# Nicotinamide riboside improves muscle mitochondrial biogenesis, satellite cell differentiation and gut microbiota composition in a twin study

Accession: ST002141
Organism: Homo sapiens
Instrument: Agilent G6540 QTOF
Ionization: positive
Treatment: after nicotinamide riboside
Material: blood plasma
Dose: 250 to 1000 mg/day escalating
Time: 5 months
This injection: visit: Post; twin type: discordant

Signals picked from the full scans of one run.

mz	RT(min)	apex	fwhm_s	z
501.200	5.71	3.9e2	5	-
285.299	5.72	4.4e2	12	-
316.319	5.72	4.3e2	8	-
479.218	5.72	4.1e2	3	-
56.049	5.73	1.4e3	5	-
203.065	5.73	5.5e2	7	-
784.526	5.74	8.0e2	7	1
189.087	5.74	5.4e2	3	-
149.022	5.74	4.8e2	2	-
295.213	5.74	4.6e2	13	-
454.375	5.74	4.6e2	9	-
336.318	5.75	6.0e2	5	-
469.394	5.75	4.0e2	21	-
280.242	5.75	3.8e2	5	-
358.369	5.76	3.7e2	6	-
424.363	5.77	1.5e3	44	1
114.066	5.77	1.2e3	3	-
176.040	5.77	8.1e2	2	-
109.076	5.77	5.0e2	5	-
628.498	5.79	4.0e2	19	-
155.080	5.79	3.8e2	7	-
225.131	5.80	6.9e2	20	-
541.448	5.80	4.7e2	27	-
152.116	5.80	3.9e2	4	-
199.133	5.81	9.4e2	4	-
350.327	5.83	1.3e3	16	-
180.087	5.83	1.0e3	7	-
197.129	5.83	4.3e2	10	-
189.087	5.84	8.5e2	4	-
226.181	5.84	7.1e2	7	-
86.060	5.85	1.9e3	2	-
138.058	5.85	1.1e3	3	-
198.160	5.85	1.1e3	12	-
394.165	5.85	9.2e2	4	-
752.500	5.85	8.0e2	3	-
114.055	5.85	5.3e2	5	-
572.237	5.85	5.1e2	4	-
428.337	5.85	3.9e2	4	-
428.384	5.86	8.0e2	6	1
211.105	5.86	7.3e2	4	-
707.491	5.86	5.8e2	29	-
272.230	5.87	6.7e2	9	-
527.435	5.87	6.6e2	17	-
425.365	5.87	5.1e2	10	-
325.201	5.87	3.9e2	4	-
149.023	5.88	4.6e2	4	-
227.175	5.89	7.9e2	18	-
158.153	5.89	7.5e2	12	-
658.509	5.89	7.2e2	16	-
436.338	5.89	5.8e2	6	-
128.080	5.89	3.9e2	9	-
483.408	5.91	7.9e2	16	-
392.289	5.91	6.3e2	10	-
140.042	5.91	4.8e2	2	-
125.985	5.92	5.4e2	9	-
132.102	5.93	1.4e3	15	-
383.398	5.93	1.2e3	27	-
496.421	5.93	1.1e3	55	-
351.329	5.93	5.2e2	4	-
378.323	5.93	4.4e2	7	-
199.130	5.94	1.0e3	6	-
148.097	5.94	7.4e2	4	-
261.144	5.95	5.9e2	4	-
174.123	5.95	5.1e2	12	-
527.433	5.96	7.6e2	5	-
311.313	5.96	6.2e2	13	-
702.534	5.96	4.7e2	15	-
237.170	5.96	4.0e2	6	-
139.122	5.97	1.1e3	10	-
363.310	5.97	4.7e2	13	-
146.080	5.97	4.4e2	6	-
644.494	5.97	4.2e2	24	-
185.127	5.97	4.1e2	7	-
147.113	5.98	1.2e3	10	-
312.361	5.98	5.2e2	10	-
155.081	5.98	4.6e2	15	-
164.028	5.99	1.4e3	2	-
56.049	5.99	1.3e3	4	-
171.076	5.99	9.3e2	10	-
176.103	5.99	7.8e2	11	-
266.222	5.99	7.3e2	13	-
116.071	5.99	7.1e2	13	-
189.086	5.99	6.3e2	6	-
208.133	5.99	5.8e2	12	-
257.222	5.99	5.0e2	4	-
203.063	5.99	4.9e2	10	-
208.170	5.99	3.8e2	4	-
546.485	6.00	9.0e2	5	-
428.380	6.00	5.8e2	4	-
358.367	6.00	5.3e2	17	-
410.347	6.00	3.9e2	7	-
436.342	6.01	8.3e2	10	-
147.076	6.01	4.5e2	4	-
284.295	6.02	1.3e3	26	-
614.484	6.02	9.1e2	19	1
187.108	6.02	6.3e2	5	-
381.337	6.02	4.2e2	5	-
189.123	6.02	3.9e2	4	-
157.170	6.03	1.7e3	29	-
239.149	6.03	9.8e2	9	-
